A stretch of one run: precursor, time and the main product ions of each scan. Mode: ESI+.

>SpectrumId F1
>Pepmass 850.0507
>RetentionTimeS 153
Peak	m/z	rel. int.
1	254.9645	55
2	299.9307	109
3	319.9279	87
4	387.0641	44
5	431.9597	89
6	440.0081	42
7	471.9532	48
8	523.9637	80
9	543.9705	91
10	544.9956	44
11	563.9714	57
12	605.2341	46
13	655.9683	101
14	675.9811	135
15	695.9816	64
16	807.9986	1000
17	809.0013	231
18	850.0501	247

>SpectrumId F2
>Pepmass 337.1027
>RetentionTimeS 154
Peak	m/z	rel. int.
1	113.0964	74
2	139.0359	87
3	155.0710	70
4	186.1244	88
5	193.1109	79
6	221.0856	52
7	250.0697	73
8	277.0515	43
9	283.0520	62
10	292.1296	82
11	297.1180	42
12	303.1656	51
13	305.0707	60
14	318.1981	64
15	320.1754	56
16	332.2172	87
17	335.1768	46
18	337.1011	1000

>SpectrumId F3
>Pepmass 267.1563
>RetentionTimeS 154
Peak	m/z	rel. int.
1	159.0837	27
2	161.0979	27
3	172.0446	25
4	172.0872	31
5	179.1057	36
6	185.1184	37
7	191.1056	33
8	203.1159	33
9	207.0570	27
10	207.1357	36
11	219.1019	40
12	232.1062	27
13	237.1109	33
14	249.1116	634
15	249.1566	47
16	250.1169	117
17	265.1328	59
18	267.1553	1000

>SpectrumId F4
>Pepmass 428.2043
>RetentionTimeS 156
Peak	m/z	rel. int.
1	139.0795	158
2	158.0790	107
3	173.0824	183
4	183.0876	135
5	183.1159	112
6	184.0791	224
7	189.1262	121
8	205.0835	121
9	225.0999	132
10	233.0725	121
11	233.1142	107
12	234.1469	146
13	245.1472	221
14	251.1273	1000
15	280.1174	139
16	365.2095	139
17	426.2097	128
18	428.2032	630

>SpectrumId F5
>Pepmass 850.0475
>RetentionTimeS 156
Peak	m/z	rel. int.
1	167.0720	38
2	173.9898	42
3	227.0126	44
4	247.0069	51
5	267.1207	53
6	332.9825	34
7	333.1179	38
8	451.9581	41
9	471.9562	59
10	543.9591	71
11	563.9547	41
12	605.2196	74
13	655.9761	35
14	675.9716	78
15	694.0047	35
16	808.0046	1000
17	809.0016	184
18	850.0478	371

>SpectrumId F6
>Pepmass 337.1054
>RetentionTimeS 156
Peak	m/z	rel. int.
1	80.9966	65
2	110.9742	44
3	165.0950	47
4	199.0656	72
5	223.1709	82
6	225.0977	98
7	225.1488	75
8	234.0233	96
9	249.0640	84
10	249.1145	74
11	252.9930	54
12	297.0910	74
13	299.1620	74
14	317.1104	77
15	321.0287	72
16	335.1814	93
17	335.2206	77
18	337.1039	1000

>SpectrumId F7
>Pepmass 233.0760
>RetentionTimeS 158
Peak	m/z	rel. int.
1	151.0341	122
2	162.0656	130
3	172.1293	119
4	215.1294	186
5	217.1402	139
6	233.0790	1000

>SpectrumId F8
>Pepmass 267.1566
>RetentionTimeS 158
Peak	m/z	rel. int.
1	159.0832	26
2	161.0908	29
3	187.0709	38
4	199.0768	22
5	207.0997	20
6	219.1016	51
7	221.1499	43
8	231.1000	32
9	249.1114	1000
10	250.1159	131
11	267.1558	892

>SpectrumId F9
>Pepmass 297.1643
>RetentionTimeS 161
Peak	m/z	rel. int.
1	125.0603	104
2	133.0664	116
3	163.1565	90
4	182.1101	107
5	210.1238	107
6	211.0767	189
7	212.0742	101
8	223.0711	101
9	225.0878	93
10	237.0961	99
11	239.2389	111
12	257.2531	304
13	278.1407	95
14	279.1340	490
15	279.2289	147
16	281.1345	105
17	295.1507	380
18	297.1678	1000

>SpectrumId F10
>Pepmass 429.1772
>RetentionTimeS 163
Peak	m/z	rel. int.
1	116.0444	45
2	125.0603	45
3	147.0623	48
4	169.0674	110
5	173.0983	93
6	175.0798	71
7	179.0525	79
8	184.0976	49
9	219.1015	96
10	233.1196	245
11	234.1159	54
12	235.1640	45
13	249.1116	101
14	251.1273	1000
15	252.1286	145
16	259.0967	47
17	267.1556	96
18	427.1925	70

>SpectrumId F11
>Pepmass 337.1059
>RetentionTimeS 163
Peak	m/z	rel. int.
1	181.0806	155
2	187.0750	200
3	205.1072	57
4	208.0212	117
5	218.1177	133
6	219.0925	180
7	230.1415	92
8	245.0240	100
9	249.1152	284
10	257.9969	88
11	281.0746	104
12	292.1817	70
13	299.1625	110
14	303.1568	137
15	318.1229	106
16	333.7540	68
17	335.1889	78
18	337.1021	1000

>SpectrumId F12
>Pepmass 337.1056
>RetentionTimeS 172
Peak	m/z	rel. int.
1	84.0462	150
2	91.0498	87
3	110.9800	152
4	123.0383	111
5	171.1322	130
6	179.0391	167
7	197.1189	98
8	205.0254	146
9	225.1063	130
10	249.1146	150
11	253.1378	126
12	273.1701	70
13	289.0171	87
14	314.0905	128
15	314.6663	48
16	321.1428	156
17	335.1718	207
18	337.1069	1000

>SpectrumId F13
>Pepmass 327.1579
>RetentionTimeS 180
Peak	m/z	rel. int.
1	137.0577	328
2	156.0898	419
3	169.1012	314
4	181.0524	333
5	209.1143	391
6	223.1250	448
7	237.0893	976
8	237.2262	328
9	238.1559	328
10	257.1836	310
11	264.1224	462
12	293.1777	348
13	293.2123	419
14	301.1234	381
15	311.1283	1000
16	319.1021	386
17	325.1684	376
18	325.2076	443

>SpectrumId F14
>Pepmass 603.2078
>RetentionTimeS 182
Peak	m/z	rel. int.
1	85.0258	59
2	181.0489	139
3	182.0585	80
4	185.0404	67
5	185.1092	68
6	195.0680	52
7	212.1004	56
8	223.0943	58
9	226.0889	52
10	229.0775	57
11	245.1380	62
12	293.1402	57
13	337.1808	51
14	339.1736	57
15	365.2202	52
16	371.0704	55
17	381.1780	52
18	603.2109	1000

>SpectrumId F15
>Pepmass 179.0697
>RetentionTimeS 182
Peak	m/z	rel. int.
1	120.0539	36
2	121.0612	95
3	144.0544	74
4	147.0459	188
5	151.1110	93
6	161.0561	180
7	163.0577	66
8	179.0721	1000

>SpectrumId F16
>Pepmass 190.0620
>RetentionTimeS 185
Peak	m/z	rel. int.
1	125.0982	98
2	137.0976	54
3	147.0458	39
4	159.0397	69
5	161.0592	53
6	171.0837	30
7	172.0745	46
8	173.0959	53
9	173.1185	56
10	176.0387	78
11	190.0635	1000

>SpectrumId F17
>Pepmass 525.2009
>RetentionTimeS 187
Peak	m/z	rel. int.
1	131.0520	43
2	139.0320	39
3	151.0350	41
4	179.0658	60
5	181.0496	1000
6	182.0526	69
7	199.0643	96
8	237.1709	41
9	265.1354	59
10	265.1561	38
11	283.0778	39
12	307.0927	36
13	313.0909	35
14	331.1594	38
15	337.1046	43
16	339.0993	41
17	343.1063	220
18	523.2851	52

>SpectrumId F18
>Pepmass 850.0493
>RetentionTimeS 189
Peak	m/z	rel. int.
1	163.0800	58
2	237.1110	54
3	249.8960	59
4	319.9307	58
5	349.9855	56
6	363.0940	66
7	411.9422	59
8	425.2067	69
9	431.9534	63
10	539.1181	55
11	563.9633	87
12	583.9760	88
13	655.9800	79
14	675.9713	146
15	790.2973	54
16	808.0051	1000
17	809.0107	175
18	850.0504	320

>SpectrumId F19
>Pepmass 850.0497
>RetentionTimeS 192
Peak	m/z	rel. int.
1	135.0462	42
2	224.1550	50
3	227.9198	81
4	249.9007	40
5	255.0354	49
6	256.9673	45
7	277.9245	40
8	299.0611	47
9	308.1906	49
10	339.9441	55
11	357.9555	51
12	452.9501	54
13	563.9656	66
14	655.9730	57
15	675.9659	91
16	808.0012	1000
17	809.0238	207
18	850.0497	317

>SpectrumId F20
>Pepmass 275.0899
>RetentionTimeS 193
Peak	m/z	rel. int.
1	85.0650	263
2	95.0891	221
3	107.0479	742
4	136.0755	90
5	167.1097	202
6	169.0432	311
7	177.1290	199
8	190.0835	152
9	207.1424	85
10	217.1172	154
11	223.1348	207
12	235.0800	165
13	241.1451	130
14	257.0812	125
15	258.1595	141
16	259.1558	138
17	273.1707	261
18	275.0866	1000

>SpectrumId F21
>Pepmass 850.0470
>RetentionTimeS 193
Peak	m/z	rel. int.
1	167.0728	49
2	212.9169	71
3	236.9640	67
4	248.9182	58
5	251.0912	50
6	253.0553	45
7	257.9546	49
8	319.9279	63
9	321.1599	55
10	323.1471	68
11	431.9533	53
12	543.9606	59
13	549.1620	78
14	563.9689	101
15	675.9788	164
16	808.0082	1000
17	809.0065	288
18	850.0457	302

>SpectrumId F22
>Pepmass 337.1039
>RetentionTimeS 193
Peak	m/z	rel. int.
1	131.0667	87
2	163.0500	64
3	165.0913	86
4	187.1519	106
5	195.0947	71
6	220.1437	99
7	251.1423	112
8	269.0873	73
9	285.1078	61
10	285.1881	84
11	292.1952	81
12	293.1065	77
13	299.1924	83
14	302.1763	107
15	319.1864	84
16	329.2036	77
17	335.1852	1000
18	337.1016	779

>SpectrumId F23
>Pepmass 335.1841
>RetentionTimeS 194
Peak	m/z	rel. int.
1	95.0855	69
2	109.0621	70
3	145.1001	61
4	151.0928	62
5	168.0689	50
6	181.1246	51
7	244.1560	51
8	244.9712	55
9	247.0969	60
10	251.1237	77
11	252.1115	63
12	276.1343	54
13	286.1556	67
14	308.1893	50
15	316.0905	52
16	333.1146	61
17	333.1670	61
18	335.1819	1000

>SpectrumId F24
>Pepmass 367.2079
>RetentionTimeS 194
Peak	m/z	rel. int.
1	109.0643	80
2	209.0840	61
3	231.1335	62
4	235.1239	75
5	249.1451	70
6	251.1156	67
7	257.1588	71
8	258.1954	63
9	263.1571	77
10	267.1255	74
11	291.1855	61
12	307.0893	69
13	307.1554	157
14	309.1756	65
15	331.1932	61
16	350.2063	61
17	365.1843	247
18	367.2048	1000

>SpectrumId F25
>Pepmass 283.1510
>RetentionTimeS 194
Peak	m/z	rel. int.
1	95.0884	107
2	99.0438	83
3	121.0159	84
4	140.1108	100
5	149.1326	97
6	157.0967	139
7	163.1074	86
8	165.0666	123
9	167.1076	133
10	177.1261	99
11	178.1217	99
12	207.1001	109
13	223.0754	88
14	225.2227	110
15	247.1283	92
16	253.0926	225
17	263.2306	88
18	283.1485	1000

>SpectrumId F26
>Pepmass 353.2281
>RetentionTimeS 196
Peak	m/z	rel. int.
1	145.1032	30
2	163.1129	35
3	170.1250	40
4	195.0990	40
5	207.1366	62
6	212.0621	30
7	227.1037	30
8	233.0900	59
9	267.0648	34
10	269.1805	25
11	295.0472	50
12	307.1243	35
13	328.0760	42
14	335.2243	30
15	336.2165	35
16	337.1739	29
17	351.2137	196
18	353.2275	1000

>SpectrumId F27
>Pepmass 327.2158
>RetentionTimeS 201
Peak	m/z	rel. int.
1	95.0460	329
2	107.0839	440
3	125.0958	1000
4	127.0757	436
5	128.0850	347
6	155.0711	338
7	163.0719	436
8	177.0684	427
9	225.0592	373
10	277.0906	498
11	291.0926	440
12	291.1519	489
13	291.1974	604
14	309.1112	582
15	309.2024	760
16	311.2275	369
17	325.1645	369
18	327.2196	685

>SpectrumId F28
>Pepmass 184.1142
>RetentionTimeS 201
Peak	m/z	rel. int.
1	113.0569	260
2	123.0815	224
3	149.0971	370
4	161.0993	287
5	161.9671	165
6	165.0877	240
7	167.1067	386
8	184.1152	1000

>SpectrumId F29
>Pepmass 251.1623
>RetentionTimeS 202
Peak	m/z	rel. int.
1	95.0862	112
2	117.0901	70
3	133.0974	82
4	147.0790	58
5	153.0570	94
6	159.1233	81
7	169.0859	79
8	175.0753	82
9	177.0640	146
10	197.1389	65
11	225.1621	135
12	233.1430	82
13	249.1388	81
14	251.1609	1000

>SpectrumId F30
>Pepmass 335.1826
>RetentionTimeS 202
Peak	m/z	rel. int.
1	125.0561	49
2	127.0741	56
3	129.0714	55
4	161.1193	44
5	167.0747	71
6	179.0922	43
7	183.0629	41
8	251.1212	39
9	263.1159	35
10	269.1895	42
11	275.1594	34
12	279.1274	37
13	299.1894	40
14	317.2249	57
15	318.1801	36
16	333.1474	85
17	333.1895	51
18	335.1860	1000

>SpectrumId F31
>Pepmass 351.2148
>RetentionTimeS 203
Peak	m/z	rel. int.
1	136.0861	20
2	141.0771	24
3	145.0847	23
4	149.0557	29
5	167.1032	18
6	235.0978	92
7	236.1022	22
8	251.1689	20
9	270.1396	19
10	293.1346	37
11	293.1689	30
12	295.1473	20
13	313.2217	24
14	333.2003	74
15	349.1560	26
16	349.1954	38
17	349.3102	20
18	351.2119	1000

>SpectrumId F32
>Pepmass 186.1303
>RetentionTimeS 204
Peak	m/z	rel. int.
1	95.0843	182
2	114.9715	102
3	121.0965	162
4	127.0936	213
5	163.1158	1000
6	170.0708	210
7	181.1206	357
8	186.1289	774

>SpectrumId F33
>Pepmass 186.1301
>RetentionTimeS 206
Peak	m/z	rel. int.
1	85.0653	202
2	107.0543	185
3	109.1034	214
4	125.0980	214
5	139.9844	164
6	151.1138	226
7	157.0662	235
8	163.1117	1000
9	164.0280	226
10	164.1157	179
11	186.1277	414

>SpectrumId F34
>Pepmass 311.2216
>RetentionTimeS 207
Peak	m/z	rel. int.
1	100.0808	362
2	125.0986	362
3	127.0743	643
4	137.0597	367
5	143.1042	416
6	147.1200	329
7	160.1214	469
8	189.1339	580
9	209.1994	391
10	223.0985	377
11	225.1120	324
12	241.1608	416
13	249.0711	338
14	259.1371	357
15	275.1736	329
16	293.2143	720
17	309.1700	1000
18	311.2252	599

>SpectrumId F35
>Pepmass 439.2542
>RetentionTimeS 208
Peak	m/z	rel. int.
1	75.0449	91
2	129.0538	538
3	145.0489	211
4	147.0650	1000
5	148.0693	80
6	156.0882	74
7	163.0613	233
8	165.0711	97
9	213.0773	93
10	233.1088	78
11	255.0875	263
12	273.0944	263
13	281.1775	74
14	309.1196	669
15	310.1174	123
16	421.2277	82
17	437.2131	124
18	437.2550	202

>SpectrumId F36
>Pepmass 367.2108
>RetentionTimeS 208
Peak	m/z	rel. int.
1	113.0929	98
2	153.0964	76
3	173.1375	88
4	179.1098	63
5	183.0988	71
6	191.1129	63
7	198.1156	129
8	241.0996	67
9	249.1118	70
10	251.1359	94
11	270.0887	64
12	287.0824	75
13	291.1786	98
14	295.1220	73
15	309.1837	115
16	349.2036	146
17	365.2013	702
18	367.2135	1000

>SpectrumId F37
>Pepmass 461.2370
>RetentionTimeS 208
Peak	m/z	rel. int.
1	127.0817	54
2	142.0766	45
3	165.0852	83
4	169.1065	57
5	197.0348	66
6	199.0756	49
7	242.1545	50
8	271.1034	60
9	299.1684	78
10	305.0836	47
11	315.1785	53
12	339.1829	44
13	365.1681	47
14	401.1098	59
15	401.2033	56
16	408.2445	61
17	441.2803	67
18	461.2398	1000

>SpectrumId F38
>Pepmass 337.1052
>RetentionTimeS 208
Peak	m/z	rel. int.
1	108.0506	115
2	109.0616	106
3	119.0818	136
4	137.0597	173
5	170.0786	104
6	174.0693	148
7	175.0715	113
8	237.1035	120
9	240.0739	118
10	253.1184	125
11	265.1810	125
12	298.0249	115
13	301.1482	92
14	313.1476	118
15	335.1405	210
16	335.1816	293
17	335.2515	203
18	337.1079	1000

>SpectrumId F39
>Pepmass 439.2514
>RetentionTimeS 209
Peak	m/z	rel. int.
1	85.0298	182
2	111.1166	203
3	127.0739	195
4	129.0535	703
5	130.0531	198
6	145.0488	479
7	147.0640	1000
8	160.9910	198
9	183.1056	257
10	195.1367	206
11	199.0651	193
12	209.1202	214
13	242.1634	193
14	249.1082	193
15	309.1175	417
16	310.1186	193
17	362.1582	238
18	437.2526	307

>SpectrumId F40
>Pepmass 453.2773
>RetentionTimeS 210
Peak	m/z	rel. int.
1	95.0494	140
2	163.0345	103
3	167.0712	145
4	179.0741	108
5	181.0551	120
6	213.1287	117
7	225.1154	135
8	296.1060	120
9	297.1342	120
10	309.1176	128
11	312.1869	113
12	349.1442	122
13	369.1119	113
14	387.1797	108
15	399.2668	117
16	451.2245	458
17	451.2667	1000
18	453.2794	856

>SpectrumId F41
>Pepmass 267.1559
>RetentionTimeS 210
Peak	m/z	rel. int.
1	98.1071	63
2	110.1038	42
3	125.0965	102
4	141.1253	73
5	148.0836	83
6	161.0945	61
7	173.1013	84
8	175.1139	49
9	191.1159	91
10	203.0590	56
11	207.1394	72
12	209.1150	100
13	226.0759	53
14	239.1418	62
15	249.1176	66
16	249.2234	56
17	251.1989	73
18	267.1535	1000

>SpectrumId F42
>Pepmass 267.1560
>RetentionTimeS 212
Peak	m/z	rel. int.
1	85.1019	120
2	92.0583	55
3	107.0823	103
4	109.1010	70
5	124.0756	115
6	184.0733	92
7	197.1194	96
8	199.1686	82
9	207.1450	65
10	212.1704	92
11	217.0821	106
12	233.1126	79
13	249.0760	69
14	249.1151	75
15	249.1442	65
16	249.2231	71
17	251.2023	61
18	267.1544	1000

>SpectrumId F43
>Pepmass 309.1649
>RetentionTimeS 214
Peak	m/z	rel. int.
1	85.0630	205
2	147.0458	124
3	163.1103	103
4	165.1266	107
5	167.1090	128
6	181.0526	159
7	181.1631	124
8	234.1137	112
9	235.1003	112
10	249.1382	109
11	267.1032	105
12	275.2119	120
13	281.0330	107
14	291.2038	271
15	292.1717	147
16	293.1693	132
17	307.1468	141
18	309.1651	1000

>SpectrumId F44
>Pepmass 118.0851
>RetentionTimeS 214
Peak	m/z	rel. int.
1	117.0952	121
2	117.7616	37
3	118.0855	1000

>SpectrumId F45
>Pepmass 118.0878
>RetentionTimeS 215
Peak	m/z	rel. int.
1	91.0548	121
2	118.0854	1000

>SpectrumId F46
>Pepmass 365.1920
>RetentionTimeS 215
Peak	m/z	rel. int.
1	93.0686	84
2	101.0647	83
3	155.0719	84
4	164.0813	82
5	167.0655	115
6	183.1035	105
7	195.1040	70
8	207.0991	100
9	223.0902	96
10	249.1071	107
11	250.0951	84
12	252.1296	78
13	255.1028	69
14	261.0999	85
15	275.1941	70
16	312.2173	71
17	363.1826	168
18	365.1909	1000

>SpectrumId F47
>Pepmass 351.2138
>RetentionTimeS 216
Peak	m/z	rel. int.
1	100.0487	70
2	137.0929	52
3	167.1068	94
4	193.1115	51
5	197.1323	47
6	254.1916	68
7	274.1436	57
8	281.1022	59
9	289.1780	49
10	291.1585	46
11	293.1255	52
12	315.1913	50
13	331.1918	62
14	333.1984	105
15	334.2294	83
16	349.1436	69
17	349.1973	616
18	351.2099	1000

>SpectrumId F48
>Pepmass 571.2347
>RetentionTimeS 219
Peak	m/z	rel. int.
1	91.0568	341
2	123.0476	251
3	161.1005	643
4	163.1107	325
5	165.0892	310
6	167.0712	243
7	185.0793	337
8	193.0824	306
9	207.1029	1000
10	208.0939	243
11	212.1083	251
12	225.1094	557
13	343.1098	306
14	359.1529	255
15	371.1436	294
16	435.2301	267
17	460.9987	274
18	569.3211	329

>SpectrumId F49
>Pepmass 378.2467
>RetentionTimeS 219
Peak	m/z	rel. int.
1	93.0686	430
2	99.0485	518
3	110.0670	496
4	123.0437	541
5	149.0611	481
6	165.1003	511
7	183.1023	467
8	209.0793	430
9	267.1626	600
10	271.0942	430
11	285.1891	503
12	297.2651	430
13	319.1688	430
14	329.1377	518
15	343.2121	681
16	345.1057	430
17	348.1876	430
18	359.2153	1000

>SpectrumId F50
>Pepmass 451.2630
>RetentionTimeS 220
Peak	m/z	rel. int.
1	118.0855	66
2	161.0941	66
3	177.1313	99
4	181.0861	73
5	194.1143	62
6	209.1221	54
7	227.1203	63
8	241.1564	68
9	263.1006	55
10	294.1725	78
11	317.0801	57
12	352.2199	60
13	403.2204	72
14	409.1250	70
15	435.2740	84
16	449.2197	149
17	449.2560	259
18	451.2670	1000

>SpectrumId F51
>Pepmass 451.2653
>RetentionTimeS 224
Peak	m/z	rel. int.
1	125.0591	75
2	161.0593	58
3	167.0683	64
4	170.1068	77
5	172.1301	66
6	184.0703	76
7	189.1009	75
8	199.1019	82
9	219.1367	66
10	224.1851	70
11	265.1393	81
12	335.1772	123
13	336.0755	70
14	415.2593	66
15	433.2565	87
16	449.2137	177
17	449.2416	249
18	451.2692	1000

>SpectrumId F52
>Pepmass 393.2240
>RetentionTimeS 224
Peak	m/z	rel. int.
1	113.0998	135
2	121.0991	218
3	137.0661	114
4	167.0809	125
5	193.1223	114
6	202.1149	123
7	203.0715	132
8	233.0740	116
9	241.1310	135
10	260.0865	141
11	267.1762	125
12	292.1353	128
13	315.2285	142
14	357.2285	109
15	361.1669	116
16	377.2704	123
17	391.2082	522
18	393.2197	1000

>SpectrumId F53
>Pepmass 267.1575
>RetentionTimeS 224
Peak	m/z	rel. int.
1	121.0953	92
2	165.0897	78
3	177.1230	100
4	183.1042	114
5	191.0970	44
6	237.1185	106
7	246.0052	88
8	249.1489	207
9	249.1787	179
10	267.1549	1000

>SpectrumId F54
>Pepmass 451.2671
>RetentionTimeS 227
Peak	m/z	rel. int.
1	161.0570	153
2	162.0785	164
3	167.0711	120
4	208.1373	119
5	209.0722	128
6	235.1426	113
7	245.0413	119
8	249.1478	194
9	251.1995	117
10	265.1423	196
11	291.0983	113
12	291.1745	158
13	323.1896	167
14	333.2090	137
15	433.2671	117
16	449.1759	120
17	449.2488	574
18	451.2665	1000

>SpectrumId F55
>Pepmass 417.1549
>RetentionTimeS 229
Peak	m/z	rel. int.
1	111.0783	162
2	167.0709	266
3	177.0530	151
4	181.0495	1000
5	190.0602	175
6	191.0726	907
7	213.1116	151
8	219.1006	296
9	226.0767	274
10	235.0964	324
11	236.0988	158
12	247.0709	166
13	263.1212	162
14	301.0705	168
15	307.0805	153
16	335.2274	173
17	415.2316	173
18	417.1532	514

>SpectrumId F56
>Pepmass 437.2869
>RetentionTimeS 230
Peak	m/z	rel. int.
1	93.0689	83
2	136.0757	71
3	155.0807	73
4	161.0544	73
5	175.1107	71
6	182.0503	73
7	191.1072	88
8	271.1223	72
9	277.1277	73
10	290.2011	79
11	294.1194	75
12	300.0299	88
13	327.1274	83
14	355.1269	80
15	415.1428	126
16	435.1893	77
17	435.2499	343
18	437.2870	1000

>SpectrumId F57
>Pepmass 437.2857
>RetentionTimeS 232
Peak	m/z	rel. int.
1	150.0498	44
2	167.0668	48
3	181.0493	73
4	181.0938	35
5	205.0452	35
6	207.9781	36
7	209.0826	40
8	225.0550	49
9	274.1480	38
10	277.0031	41
11	287.1593	36
12	288.1588	42
13	324.1331	35
14	342.1497	42
15	420.2495	36
16	435.2324	155
17	435.2679	358
18	437.2845	1000

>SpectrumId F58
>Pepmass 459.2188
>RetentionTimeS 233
Peak	m/z	rel. int.
1	95.0538	535
2	99.0429	829
3	119.0787	551
4	141.0902	551
5	155.1240	581
6	157.0993	465
7	173.1349	543
8	177.0520	597
9	215.1433	465
10	233.0669	1000
11	259.1626	481
12	262.0592	465
13	315.1690	628
14	325.0630	457
15	392.1480	473
16	399.2168	628
17	423.1291	581
18	425.2064	558

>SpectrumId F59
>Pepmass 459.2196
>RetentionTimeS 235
Peak	m/z	rel. int.
1	95.0520	260
2	121.1007	272
3	183.1038	244
4	203.1450	252
5	208.0773	315
6	213.1157	240
7	229.0596	252
8	233.0808	413
9	251.1614	571
10	252.1704	280
11	253.1482	287
12	318.0958	264
13	342.1373	240
14	378.2011	307
15	397.2241	260
16	423.1584	248
17	457.2335	319
18	459.2210	1000

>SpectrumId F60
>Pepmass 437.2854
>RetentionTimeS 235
Peak	m/z	rel. int.
1	139.0835	64
2	178.0621	61
3	211.1329	75
4	227.1062	59
5	233.1135	56
6	271.1239	70
7	279.1556	57
8	285.0676	63
9	298.1230	56
10	317.0902	58
11	329.2554	80
12	348.2177	59
13	364.2287	62
14	379.2309	55
15	419.2642	81
16	435.2289	125
17	435.2707	442
18	437.2856	1000

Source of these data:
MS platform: maXis
Run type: blank
Title: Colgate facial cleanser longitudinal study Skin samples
